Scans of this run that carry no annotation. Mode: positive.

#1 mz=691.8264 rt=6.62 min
99.0754	41
108.0827	56
115.0701	31
117.0880	100
137.1033	79
157.1162	35
166.1256	53
173.1506	39
175.1340	69
195.1488	39
196.1353	32
215.1491	65
233.1763	91
259.8495	32
272.1867	36
291.2147	58
447.2923	43
679.4545	54

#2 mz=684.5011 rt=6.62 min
87.0366	17
99.0775	24
101.0920	13
108.0851	32
115.0729	24
115.1059	13
117.0864	100
137.1044	35
166.1256	24
175.1308	69
233.1741	34
262.1974	11
291.2211	16
308.2669	11
366.1377	21
367.1425	18
367.2682	13
681.5459	11

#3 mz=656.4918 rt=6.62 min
81.0258	25
115.1094	45
117.0893	32
173.1505	100
175.1295	31
185.1335	57
214.1502	74
231.1954	77
233.1720	28
243.1780	40
272.1975	37
281.2484	12
337.1057	21
338.1106	13
369.2624	23
371.2336	16
653.4042	15
653.5269	13

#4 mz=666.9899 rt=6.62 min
101.0908	56
115.1064	97
117.0863	100
137.1049	51
166.1258	55
173.1493	62
175.1314	64
185.1416	48
243.1763	62
551.3337	71
607.3936	58
608.3907	51
663.4601	90
663.5027	52
664.4572	93
664.5185	52
665.4515	75
666.9888	86

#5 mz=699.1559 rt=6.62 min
99.0744	36
117.0873	31
186.1206	43
215.1494	38
247.8317	52
267.1784	30
267.8548	30
342.2166	30
380.2443	76
409.2672	35
438.7967	28
447.2911	30
467.3105	100
467.8097	36
563.3843	40
680.6429	27
696.1306	39
697.4562	29

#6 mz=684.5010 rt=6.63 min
99.0768	30
101.0916	14
108.0821	44
115.0689	27
117.0867	100
137.1019	36
157.1189	21
166.1262	42
175.1310	89
204.1543	25
215.1543	13
233.1729	43
291.2149	15
307.2637	10
309.2291	11
337.0994	16
338.1036	14
366.1411	19

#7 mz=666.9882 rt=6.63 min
99.0782	52
108.0800	42
117.0876	72
173.1532	72
175.1315	63
233.1739	86
301.2208	45
325.1969	43
327.0768	57
365.1418	46
495.2659	60
496.2681	46
551.3341	68
552.3297	47
607.3871	57
663.4649	100
664.4703	86
665.4453	42

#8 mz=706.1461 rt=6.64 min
99.0746	7
108.0826	5
115.0706	8
117.0868	6
175.1317	16
214.1096	5
215.1532	5
233.1859	7
244.1650	7
273.7062	5
337.0952	5
357.2020	6
365.1352	100
366.1454	9
583.8601	5
686.9281	6
702.4605	5
706.1455	90

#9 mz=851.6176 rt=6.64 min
87.0395	28
101.0909	17
108.0799	34
115.0694	44
117.0866	100
137.1073	28
159.1355	25
166.1248	40
175.1317	92
204.1501	49
224.1653	25
233.1779	56
262.2006	41
284.2668	16
291.2184	57
291.7222	18
847.6262	24
849.5691	18

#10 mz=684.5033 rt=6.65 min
87.0381	21
99.0767	16
108.0816	29
115.0695	14
117.0861	100
137.1035	35
157.1193	18
166.1260	24
175.1303	58
195.1485	15
204.1543	11
233.1751	58
262.1959	13
291.2177	23
307.2661	15
365.1323	12
366.1388	12
681.5425	12

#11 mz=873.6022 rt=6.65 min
175.1318	6
206.1515	3
217.1034	4
273.1797	3
308.6817	3
447.2845	4
505.3397	4
563.3833	5
675.4656	3
868.3227	4
869.6692	9
870.1183	4
870.6773	8
870.7918	3
871.1094	13
871.5685	4
871.6277	14
873.5978	100

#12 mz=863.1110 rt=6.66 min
115.0716	40
117.0870	64
157.1187	47
185.1161	27
186.1210	40
214.1367	32
215.1420	27
233.1737	45
244.1642	80
273.1876	100
302.2075	69
331.2292	29
389.2649	30
505.3341	26
563.3749	37
679.4570	29
859.0689	38
859.5878	33

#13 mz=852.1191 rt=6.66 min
87.0384	21
99.0742	42
101.0897	25
108.0825	59
115.0713	50
117.0872	45
137.1037	79
157.1213	35
166.1234	51
173.1157	33
175.1310	100
195.1459	27
204.1527	29
224.1688	26
233.1724	86
262.1948	52
291.2135	43
349.2595	19

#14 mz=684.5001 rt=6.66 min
108.0820	33
115.0717	50
117.0874	86
137.1039	54
166.1254	45
175.1317	100
195.1445	18
233.1755	90
234.1759	20
291.2158	18
307.2603	25
337.1003	34
365.1399	21
366.1374	27
367.1397	27
367.2744	18
425.3103	25
681.5324	29

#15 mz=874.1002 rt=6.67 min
115.0702	3
175.1316	6
233.1730	3
269.2531	3
389.2585	3
563.3708	3
737.4977	5
738.5126	4
793.5428	3
826.1401	3
869.6513	3
870.6196	3
870.6684	5
871.6298	9
872.0637	3
872.1184	6
872.5947	30
874.1042	100

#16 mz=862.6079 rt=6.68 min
101.0906	35
115.0723	34
117.0871	63
157.0993	61
175.1312	73
186.1223	88
215.1427	59
244.1644	89
273.1856	100
302.2049	77
389.2556	41
447.2929	55
563.3716	36
621.4225	50
679.4531	44
737.5033	45
858.5794	75
859.0818	95

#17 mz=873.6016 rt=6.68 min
186.1245	2
215.1479	2
235.1525	2
302.1999	2
447.2971	1
505.3398	4
563.3651	2
621.4187	2
795.5637	1
822.6591	1
853.5823	1
869.6698	4
870.1173	3
870.6356	3
870.6868	2
871.1188	8
871.6210	7
873.6009	100

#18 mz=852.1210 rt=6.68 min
87.0392	30
99.0757	17
101.0911	27
108.0822	44
115.0705	18
117.0876	54
157.1183	35
166.1264	38
173.1155	18
175.1305	100
195.1472	20
204.1523	40
233.1721	100
262.1958	46
291.2173	42
320.2311	22
349.2589	20
367.2755	19

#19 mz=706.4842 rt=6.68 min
101.0910	4
115.0720	5
117.0876	8
157.1199	7
175.1341	10
186.1242	4
215.1616	4
233.1739	13
267.1755	4
302.2044	4
365.1368	65
366.1384	13
380.2525	5
496.8280	6
563.3738	5
686.9296	4
704.4906	5
706.4839	100

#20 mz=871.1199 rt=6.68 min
101.0907	31
157.1043	32
175.1415	24
220.0006	23
227.2038	22
244.1902	27
273.2049	24
331.2056	36
447.2946	43
505.3402	35
563.3802	90
612.9409	23
619.3973	24
620.4065	26
621.4164	28
737.5062	56
795.5368	39
871.1238	100

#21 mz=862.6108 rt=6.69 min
117.0874	85
157.1018	41
157.1194	45
175.1322	76
186.1235	95
215.1435	81
243.1555	41
244.1660	78
273.1865	82
302.2116	76
302.7097	49
331.2237	48
447.2957	45
563.3781	41
621.4221	60
858.5766	95
859.0748	100
859.5804	64

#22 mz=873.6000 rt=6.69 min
87.0381	1
99.0748	1
215.1443	1
244.1651	3
331.2247	2
389.2461	1
503.3166	1
563.3778	4
679.4650	4
680.4769	1
795.5449	2
863.1360	1
869.6830	2
870.1208	1
870.6166	1
871.1232	7
871.6248	12
873.6001	100

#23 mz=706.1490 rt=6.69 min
115.0687	5
117.0871	15
157.1236	7
175.1294	7
186.1239	6
232.1102	12
247.8301	6
273.1904	7
283.2602	5
365.1371	61
366.1461	12
389.2495	6
438.2866	7
487.3198	5
496.3281	5
496.8410	5
563.3799	8
706.1494	100

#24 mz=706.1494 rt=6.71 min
115.0701	4
117.0877	11
137.1060	6
175.1293	12
195.1491	7
215.1461	5
233.1705	7
291.2073	6
306.2016	5
325.2156	5
351.2102	5
365.1347	71
366.1387	10
467.3030	6
467.8109	5
496.3297	6
704.4981	7
706.1451	100

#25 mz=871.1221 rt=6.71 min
81.0221	28
117.0897	23
158.1240	24
175.1319	21
186.1217	38
273.1947	22
313.1769	23
389.2518	27
447.2916	32
505.3397	55
563.3712	32
621.4131	40
679.4606	41
737.4993	29
795.5417	25
853.5983	21
854.5854	25
871.1238	100

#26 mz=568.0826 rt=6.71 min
87.0399	22
108.0811	100
115.0731	13
117.0884	82
137.1033	14
157.1174	21
158.1237	12
175.1315	51
233.1733	28
234.1784	10
282.2702	21
407.3052	15
411.3634	12
425.3141	13
485.3811	20
541.4036	12
565.5661	18
566.4812	12

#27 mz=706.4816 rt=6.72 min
108.0820	7
117.0874	26
137.1029	5
157.1210	8
166.1241	5
175.1311	12
291.2114	4
331.2282	4
365.1357	64
366.1376	15
409.2623	6
438.2879	8
447.2917	5
467.3127	6
495.3245	6
679.4614	4
704.8235	11
706.4829	100

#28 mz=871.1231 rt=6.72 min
117.0875	35
175.1292	25
186.1208	14
215.1442	15
244.1637	14
273.1914	22
302.2149	16
389.2556	17
447.2892	14
505.3271	18
506.3464	15
563.3851	18
621.4138	24
679.4554	19
737.5076	14
795.5416	20
853.5790	13
871.1252	100

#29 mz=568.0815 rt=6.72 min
87.0391	10
99.0759	9
108.0817	63
115.0702	13
117.0867	100
137.1044	48
138.1072	15
166.1253	20
175.1308	83
195.1458	25
204.1574	12
233.1718	29
291.2216	11
310.3118	12
411.3643	38
485.3811	32
486.3966	9
550.5311	12

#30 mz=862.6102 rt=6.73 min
99.0757	40
101.0911	55
117.0876	58
175.1317	68
186.1231	89
215.1444	82
233.1732	40
244.1651	100
273.1872	83
302.2084	66
389.2582	43
447.2970	36
505.3336	70
563.3787	52
621.4197	52
679.4600	48
737.5032	52
858.5714	38

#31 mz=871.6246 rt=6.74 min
99.0780	15
133.0850	18
157.1163	20
175.1295	21
186.1225	15
233.1721	15
244.1644	21
273.1862	25
389.2558	16
447.2953	17
505.3289	21
563.3745	21
621.4181	26
679.4549	34
737.4972	19
795.5485	19
869.6608	21
871.6260	100

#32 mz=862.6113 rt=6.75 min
99.0755	45
117.0873	58
157.1031	35
157.1206	35
175.1319	65
186.1223	69
215.1444	100
233.1739	44
244.1649	73
273.1859	84
302.2071	70
331.2263	70
389.2629	43
447.2929	51
505.3346	45
563.3787	42
679.4545	45
858.5748	36

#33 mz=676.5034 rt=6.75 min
111.1096	2
115.1056	8
116.0721	2
117.0865	14
135.1016	2
173.1506	11
175.1327	5
231.1952	4
233.1734	7
291.2123	3
337.1048	43
338.1057	8
350.2603	3
365.1356	100
365.1982	5
366.1385	8
633.2485	2
662.6635	3

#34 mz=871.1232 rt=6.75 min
117.0859	29
175.1319	23
186.1264	30
215.1446	19
233.1703	16
264.1844	15
302.7046	15
360.2521	17
389.2526	17
447.3057	24
505.3331	31
563.3799	35
621.4130	38
622.4236	19
679.4556	47
795.5486	31
868.6574	18
871.1177	100

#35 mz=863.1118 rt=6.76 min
99.0752	36
117.0882	50
157.1194	55
175.1309	56
186.1229	64
215.1453	64
233.1735	48
244.1646	100
273.1883	82
302.2079	73
331.2248	39
360.2467	40
389.2582	43
447.2949	51
505.3359	40
563.3793	50
621.4205	36
737.4998	50

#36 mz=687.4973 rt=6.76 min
81.0255	11
87.0391	17
99.0761	25
108.0824	38
115.0703	28
117.0881	100
118.0888	14
137.1030	40
157.1222	15
166.1241	17
173.1512	26
175.1328	69
195.1491	15
214.1535	19
233.1749	47
243.1749	13
291.2174	21
685.4396	11

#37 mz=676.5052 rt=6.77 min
101.0921	5
115.0664	5
115.1082	17
117.0874	27
118.0905	3
149.0656	3
173.1532	21
174.1568	3
175.1293	27
233.1714	12
291.2169	3
292.2211	3
337.1058	49
338.1093	11
349.2582	3
365.1347	100
366.1321	10
377.3265	3

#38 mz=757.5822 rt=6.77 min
157.1265	4
175.1386	4
228.2087	8
244.1646	6
277.1867	4
283.2593	6
438.2849	4
445.2235	9
466.7997	7
577.5158	4
611.3830	4
714.3435	4
736.7040	4
753.6229	9
754.5111	5
755.4999	5
755.6075	8
757.5787	100

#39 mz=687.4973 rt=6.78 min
81.0250	15
87.0400	14
99.0767	32
108.0819	57
115.0710	23
117.0876	100
137.1048	46
157.1204	24
166.1248	34
173.1508	27
175.1314	93
185.1324	16
195.1474	17
214.1539	23
233.1728	48
243.1760	14
272.1958	16
291.2169	16

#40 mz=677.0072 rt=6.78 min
115.0696	4
115.1074	16
116.1134	3
117.0871	32
173.1505	16
174.1548	7
175.1330	20
231.1946	3
233.1749	7
291.2210	2
337.0283	3
337.1043	43
338.1082	5
349.2714	3
365.1354	100
366.1406	17
466.3199	2
505.3200	2

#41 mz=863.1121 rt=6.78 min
99.0758	45
117.0865	61
157.1206	39
175.1296	81
186.1223	97
215.1438	100
244.1649	87
273.1859	87
302.2099	67
331.2263	46
389.2558	61
447.2912	71
505.3310	61
563.3769	70
621.4225	43
679.4594	64
737.4917	57
795.5388	53

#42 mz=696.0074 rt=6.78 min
81.0260	67
87.0391	65
101.0905	72
117.0852	56
175.1325	63
186.1212	77
215.1478	100
247.8282	69
267.1740	81
305.8701	65
351.2210	63
380.2429	58
409.2695	59
438.2864	88
447.2946	63
505.3339	64
679.4558	61
696.0156	69

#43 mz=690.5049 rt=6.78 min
81.0257	71
87.0388	41
99.0765	34
108.0809	70
115.1082	48
117.0872	100
137.1054	36
157.1192	45
166.1245	61
173.1512	67
175.1302	77
195.8007	41
215.1527	49
233.1734	68
243.1746	32
429.2822	32
505.3327	38
563.3674	33

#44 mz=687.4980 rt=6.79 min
81.0252	13
87.0399	22
99.0759	26
101.0916	25
108.0820	54
115.0714	42
115.1082	16
117.0866	100
137.1030	42
157.1199	21
166.1261	32
173.1518	31
175.1311	86
195.1458	16
214.1539	18
233.1743	36
243.1759	15
291.2168	13

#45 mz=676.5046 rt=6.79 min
101.0908	9
115.0719	4
115.1084	22
117.0872	33
118.0914	4
173.1519	21
175.1329	23
176.1386	4
203.1543	3
231.1921	3
233.1729	16
291.2189	5
337.1047	48
338.1036	6
349.2598	6
365.1360	100
366.1409	13
407.2978	3

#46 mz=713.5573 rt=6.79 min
99.0770	4
101.0927	6
166.1375	4
175.1296	8
195.1436	5
208.1171	4
215.1489	8
233.1746	7
247.0413	5
291.2148	5
337.8993	4
447.2986	5
563.3713	7
710.8015	10
711.4664	6
711.5733	36
711.8021	4
713.5544	100

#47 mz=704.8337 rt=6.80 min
99.0769	14
117.0876	38
175.1310	29
186.1228	11
203.0926	11
227.2021	14
232.1116	14
233.1751	11
267.1836	11
286.8600	20
291.2143	14
325.2241	10
357.1972	24
365.1364	100
366.1462	14
389.2524	11
421.9556	16
679.4641	11

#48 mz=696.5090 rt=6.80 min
81.0255	96
215.1435	81
244.1621	41
247.8319	41
267.1752	58
291.2151	46
305.8701	38
389.2525	77
409.2675	100
438.2897	86
447.2957	59
467.3062	84
467.8080	50
496.3315	61
496.8322	61
525.3530	70
563.3729	43
696.5132	64

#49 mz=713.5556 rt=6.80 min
101.0928	5
115.0691	6
115.1080	5
117.0868	6
157.1195	5
186.1220	6
215.1507	6
233.1719	4
505.3340	5
563.3879	5
679.4469	4
710.4631	10
710.7997	13
711.1446	5
711.4672	4
711.5742	50
711.7986	5
713.5544	100

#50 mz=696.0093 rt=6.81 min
81.0247	51
108.0810	51
115.1082	44
117.0877	100
186.1222	63
214.1531	74
215.1510	66
233.1758	54
267.1753	67
273.1833	54
380.2467	72
389.2494	48
409.2687	76
438.2939	75
447.2921	46
467.3106	52
467.8102	51
554.3774	44

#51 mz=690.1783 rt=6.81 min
81.0262	40
99.0759	39
108.0816	78
115.1076	44
117.0875	100
137.1049	42
166.1252	57
173.1497	57
175.1305	84
185.1313	58
195.1477	44
195.8001	35
214.1532	56
215.1483	35
233.1724	47
243.1753	42
272.1966	40
505.3344	41

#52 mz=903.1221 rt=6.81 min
117.0849	22
175.1267	14
216.1434	16
255.2376	13
662.4227	13
668.7961	14
679.4551	18
759.9959	14
853.5799	15
899.1302	14
899.6936	28
899.9698	19
900.6213	54
900.6775	19
901.0633	22
901.1094	16
901.6175	100
903.1153	76

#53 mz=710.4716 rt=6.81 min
99.0779	7
117.0880	10
175.1310	12
186.1221	7
204.1520	6
227.1990	14
228.2149	6
233.1729	7
365.1365	86
366.1400	16
706.4835	42
706.8181	100
707.1498	72
707.4857	37
707.8217	9
708.1476	7
708.6042	14
710.4734	7

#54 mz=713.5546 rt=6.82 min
87.0380	7
117.0846	7
137.1031	6
166.1261	5
175.1323	12
215.1455	5
233.1736	7
244.1642	7
273.1836	7
505.3369	7
563.3641	5
679.4576	5
710.4853	5
710.7933	6
711.1269	6
711.4689	12
711.5756	54
713.5543	100

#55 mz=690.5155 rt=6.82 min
81.0254	75
108.0808	100
115.0721	54
115.1060	36
117.0872	71
137.1033	88
157.1188	49
166.1244	52
173.1515	62
175.1293	88
186.1206	47
214.1556	82
215.1496	58
227.2011	61
233.1740	94
243.1739	37
302.2076	43
447.2975	75

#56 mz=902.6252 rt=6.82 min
118.0923	7
185.1283	8
233.1747	11
273.1945	6
329.7596	6
360.7455	6
369.8748	5
447.2873	5
563.3943	7
584.3890	6
586.4793	6
853.5714	7
892.1214	6
899.6307	20
900.1340	9
900.2527	9
900.6517	19
902.6277	100

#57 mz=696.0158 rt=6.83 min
81.0258	78
117.0884	69
215.1456	47
233.1750	52
267.1754	80
273.1945	50
380.2494	58
389.2518	78
409.2638	100
438.2791	69
447.2929	87
467.3094	99
496.3396	47
525.8576	47
545.3696	48
554.3651	46
563.3687	70
622.4150	45

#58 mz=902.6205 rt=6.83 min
115.0774	3
117.0877	4
175.1305	4
195.8009	3
273.1889	6
302.2103	4
352.2565	3
395.2762	4
563.3763	5
679.4526	3
897.2357	3
899.6298	6
899.9584	7
900.1408	10
900.5655	3
900.6426	15
901.0895	4
902.6178	100

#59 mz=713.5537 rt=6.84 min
99.0809	5
137.1038	8
157.1175	5
166.1267	7
175.1309	5
206.1381	6
291.2141	6
293.2067	7
349.2521	5
389.2525	6
423.1942	5
447.2906	8
505.3294	5
679.4604	6
711.4731	13
711.5722	53
711.8064	5
713.5545	100

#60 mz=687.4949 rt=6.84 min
87.0406	19
99.0772	24
101.0921	16
108.0813	35
115.0714	25
115.1078	11
117.0870	100
137.1039	40
157.1181	27
166.1254	17
173.1526	13
175.1305	71
195.1481	21
214.1510	18
233.1724	51
262.1931	11
291.2157	15
349.2614	12

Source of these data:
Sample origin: Homo sapiens
Instrument: maXis
Clinical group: healthy
Material: skin
Project: DrugMetabolism
